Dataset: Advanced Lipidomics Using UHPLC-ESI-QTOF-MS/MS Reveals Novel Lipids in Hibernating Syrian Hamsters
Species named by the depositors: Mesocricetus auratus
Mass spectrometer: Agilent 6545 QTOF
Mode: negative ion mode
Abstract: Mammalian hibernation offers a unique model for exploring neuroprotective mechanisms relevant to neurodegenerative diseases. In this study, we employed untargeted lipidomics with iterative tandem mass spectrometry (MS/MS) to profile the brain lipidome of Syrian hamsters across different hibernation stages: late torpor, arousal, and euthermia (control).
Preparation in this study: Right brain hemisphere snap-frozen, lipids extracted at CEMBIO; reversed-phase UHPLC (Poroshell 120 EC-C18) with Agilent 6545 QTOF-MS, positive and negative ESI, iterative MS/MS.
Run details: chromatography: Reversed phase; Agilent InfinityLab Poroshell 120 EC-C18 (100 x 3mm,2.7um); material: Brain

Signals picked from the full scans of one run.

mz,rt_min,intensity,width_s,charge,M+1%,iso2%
882.665,11.97,9.7e3,4,1,52,-
839.642,11.97,8.1e3,4,-,-,-
772.585,11.97,6.8e3,4,1,48,-
1024.688,11.97,5.5e3,4,1,58,-
960.643,11.97,5.1e3,3,-,-,-
908.682,11.97,4.4e3,13,-,-,-
932.612,11.97,4.0e3,4,1,70,-
812.664,11.99,3.3e5,4,1,50,13
872.685,11.99,8.4e4,6,-,-,-
875.660,11.99,7.8e4,4,1,43,12
829.641,11.99,2.7e4,3,1,48,-
839.680,11.99,2.3e4,4,1,25,-
954.688,11.99,2.1e4,4,1,51,-
926.656,11.99,1.1e4,4,-,-,-
898.696,11.99,9.8e3,4,1,57,-
901.674,11.99,8.6e3,4,1,55,-
851.640,11.99,7.3e3,4,1,25,-
1036.692,11.99,5.2e3,5,1,54,-
798.601,11.99,4.7e3,4,1,56,-
806.602,11.99,4.5e3,5,1,60,-
421.297,12.01,6.0e3,171,-,-,-
870.705,12.03,2.3e5,4,1,56,-
873.685,12.03,7.8e4,4,-,-,-
844.688,12.03,6.3e4,4,1,45,-
846.661,12.03,4.6e4,3,-,-,-
810.683,12.03,4.6e4,4,1,52,-
847.664,12.03,4.4e4,3,-,-,-
654.604,12.03,3.2e4,4,1,39,-
473.400,12.03,2.3e4,16,1,35,7
952.706,12.03,1.7e4,6,1,55,-
680.619,12.03,1.6e4,4,1,40,12
924.675,12.03,1.4e4,4,1,49,-
784.667,12.03,1.1e4,6,1,55,-
820.643,12.03,1.0e4,3,1,54,44
970.665,12.03,5.7e3,3,1,67,-
1034.709,12.03,4.5e3,6,-,-,-
980.018,12.04,2.8e5,819,-,-,-
882.703,12.04,1.8e4,3,1,59,18
724.645,12.04,1.0e4,5,1,44,-
698.628,12.04,6.5e3,6,1,39,-
858.660,12.04,5.1e3,4,-,-,-
885.681,12.04,5.1e3,4,-,-,-
692.620,12.06,4.5e4,4,1,40,11
666.604,12.06,2.9e4,4,1,38,13
662.609,12.06,2.0e4,4,1,38,12
856.688,12.06,1.7e4,4,1,53,-
722.630,12.06,1.3e4,4,1,48,-
776.615,12.06,1.1e4,104,1,49,29
725.605,12.06,7.3e3,4,1,48,-
859.664,12.06,7.1e3,3,-,-,-
695.595,12.06,7.0e3,4,-,-,-
636.593,12.06,6.8e3,6,-,-,-
696.609,12.06,6.5e3,4,1,42,-
367.357,12.06,6.5e3,34,1,31,-
699.589,12.06,6.4e3,3,1,60,-
832.643,12.06,5.8e3,3,-,-,-
850.655,12.08,2.0e4,4,1,46,-
651.604,12.08,7.5e3,4,1,45,-
956.704,12.08,6.9e3,5,1,55,29
814.678,12.10,9.4e4,4,1,48,11
852.692,12.10,3.0e4,4,1,43,11
874.701,12.10,2.8e4,4,-,-,-
877.673,12.10,2.1e4,4,1,49,-
838.594,12.10,1.7e4,4,1,41,13
451.452,12.10,1.4e4,5,1,30,-
705.568,12.10,6.1e3,5,1,44,-
912.713,12.10,6.0e3,3,1,58,-
915.689,12.10,5.4e3,6,1,55,-
731.583,12.10,4.0e3,3,1,38,-
826.679,12.12,5.8e5,4,1,53,15
886.700,12.12,1.4e5,4,1,51,14
889.675,12.12,1.3e5,4,1,50,14
756.592,12.12,9.5e4,5,1,42,9
862.655,12.12,9.4e4,4,1,49,39
968.702,12.12,4.2e4,4,1,50,14
940.670,12.12,2.2e4,4,1,47,14
782.606,12.12,1.6e4,5,1,44,11
908.680,12.12,1.4e4,4,1,49,-
1050.704,12.12,9.9e3,4,1,57,-
990.682,12.12,5.7e3,3,-,-,-
1072.685,12.12,5.6e3,4,1,58,-
920.596,12.12,5.6e3,5,1,50,15
637.540,12.12,5.2e3,5,1,41,-
663.557,12.13,4.9e3,5,1,44,-
277.184,12.13,4.5e3,99,-,-,-
381.373,12.13,4.2e3,33,-,-,-
655.552,12.15,3.1e4,4,-,-,-
775.612,12.15,1.7e4,105,-,-,-
395.389,12.15,5.3e3,28,1,34,-
681.568,12.17,1.5e5,4,-,-,-
873.680,12.17,1.6e4,4,-,-,-
707.584,12.17,1.1e4,6,1,50,-
657.523,12.17,8.4e3,4,1,44,34
638.609,12.17,5.5e3,7,1,40,-
896.718,12.17,4.5e3,3,1,55,-
706.637,12.19,1.2e6,4,1,47,12
709.612,12.19,1.5e5,5,1,42,10
870.705,12.19,7.7e4,4,1,49,15
760.607,12.19,4.4e4,5,1,42,10
683.593,12.19,4.2e4,3,1,67,21
646.614,12.19,2.8e4,4,1,44,8
846.659,12.19,1.6e4,4,1,46,43
810.682,12.19,1.6e4,4,1,58,-
952.707,12.19,7.9e3,4,1,52,-
806.596,12.19,6.8e3,4,1,63,28
730.646,12.19,5.6e3,3,1,53,38
680.620,12.20,6.9e4,4,-,-,-
828.694,12.22,1.7e5,4,1,51,12
888.715,12.22,4.4e4,4,1,51,16
864.670,12.22,4.1e4,3,1,51,38
891.689,12.22,3.7e4,4,1,44,12
970.717,12.22,1.4e4,4,1,58,15
1052.719,12.22,5.4e3,6,1,58,-
942.685,12.22,5.0e3,5,1,57,-
910.696,12.22,4.8e3,5,1,57,-
831.656,12.24,1.7e4,3,1,50,-
840.693,12.24,1.4e4,4,1,49,13
857.672,12.24,8.5e3,3,1,49,17
834.631,12.24,5.2e3,3,1,49,17
1028.768,12.26,6.8e3,4,1,58,24
872.720,12.29,5.2e4,3,1,52,14
848.674,12.29,1.7e4,3,1,49,42
875.694,12.29,1.5e4,3,1,55,-
812.698,12.29,1.2e4,3,1,42,14
465.467,12.29,8.9e3,5,1,33,6
954.721,12.29,4.2e3,3,1,64,-
964.773,12.29,4.1e3,3,1,66,24
708.651,12.29,7.0e4,4,1,48,10
711.625,12.29,1.2e4,4,1,47,13
684.606,12.29,5.8e3,3,-,-,-
762.622,12.29,5.1e3,4,1,48,15
685.609,12.31,4.3e3,3,1,61,22
682.635,12.31,1.1e4,3,1,42,-
1004.768,12.31,5.7e3,3,1,73,-
720.651,12.32,1.9e4,4,1,51,14
723.626,12.32,5.1e3,4,-,-,-
694.635,12.34,2.9e4,3,1,46,14
697.610,12.34,7.0e3,3,1,56,18
726.661,12.34,6.4e3,4,1,57,16
784.622,12.37,1.2e4,4,1,46,13
854.708,12.37,4.7e3,4,1,45,20
665.572,12.40,9.8e3,4,1,44,14
691.588,12.41,1.0e4,4,1,42,10
423.420,12.41,4.4e3,34,-,-,-
683.582,12.43,1.2e4,3,1,47,16
709.598,12.43,3.4e4,3,1,41,10
685.553,12.43,4.9e3,3,1,38,-
735.613,12.44,5.0e3,4,1,51,17
1056.799,12.45,6.9e3,3,1,71,25
734.666,12.47,4.8e3,3,1,55,22
992.803,12.47,4.6e3,3,1,60,19
666.640,12.47,4.4e3,3,1,56,-
479.483,12.48,8.5e3,4,1,37,7
708.651,12.49,4.4e4,3,1,47,14
711.625,12.49,1.1e4,3,1,48,15
684.605,12.50,5.4e3,3,1,48,40
1032.799,12.52,5.1e3,3,1,71,31
982.783,12.55,4.8e3,3,1,64,22
710.666,12.61,6.3e3,4,1,50,-
754.692,12.64,4.4e3,4,1,46,13
493.498,12.68,5.1e3,5,1,37,8
693.603,12.69,9.2e3,5,1,50,13
966.788,12.69,5.3e3,3,-,-,-
719.618,12.70,4.0e3,4,1,47,13
737.629,12.74,7.1e3,4,1,51,16
778.590,12.87,5.4e3,83,-,-,-
507.514,12.88,4.4e3,4,-,-,-
782.723,12.97,4.3e3,5,1,46,14
982.020,13.87,8.3e3,423,-,-,-
255.233,14.16,7.0e4,421,-,-,-
311.168,14.59,8.0e3,344,-,-,-
325.184,15.01,9.2e3,343,-,-,-
339.199,15.27,6.8e3,341,-,-,-
981.019,15.96,5.7e4,545,-,-,-
223.019,15.96,4.6e3,351,-,-,-
83.025,17.38,8.2e3,352,-,-,-
347.011,17.73,4.7e3,326,-,-,-
99.925,17.94,5.3e3,342,-,-,-
141.017,17.94,3.7e4,351,-,-,-
100.933,17.94,3.0e4,345,-,-,-
305.022,17.95,6.8e3,345,-,-,-
469.028,17.95,9.3e3,319,1,13,4
387.026,17.96,9.6e3,343,-,-,-
511.017,17.96,7.5e3,312,-,-,-
593.020,17.96,7.5e3,285,1,18,6
675.022,17.96,5.1e3,141,1,22,-
799.013,17.96,5.0e3,122,1,20,-
102.975,17.97,4.2e3,2,-,-,-
118.924,17.99,3.6e4,7,-,-,-
122.969,18.00,2.9e4,4,-,-,-
99.023,18.00,4.0e4,3,-,-,-
98.027,18.00,8.5e3,3,-,-,-
126.058,18.00,6.6e3,3,-,-,-
127.055,18.01,2.6e4,3,1,3,-
96.960,18.02,5.2e3,3,-,-,-
119.924,18.02,4.4e3,6,-,-,-
152.992,18.04,8.9e3,3,-,-,-
151.995,18.04,4.6e3,3,-,-,-
102.976,18.07,9.9e3,5,-,-,-
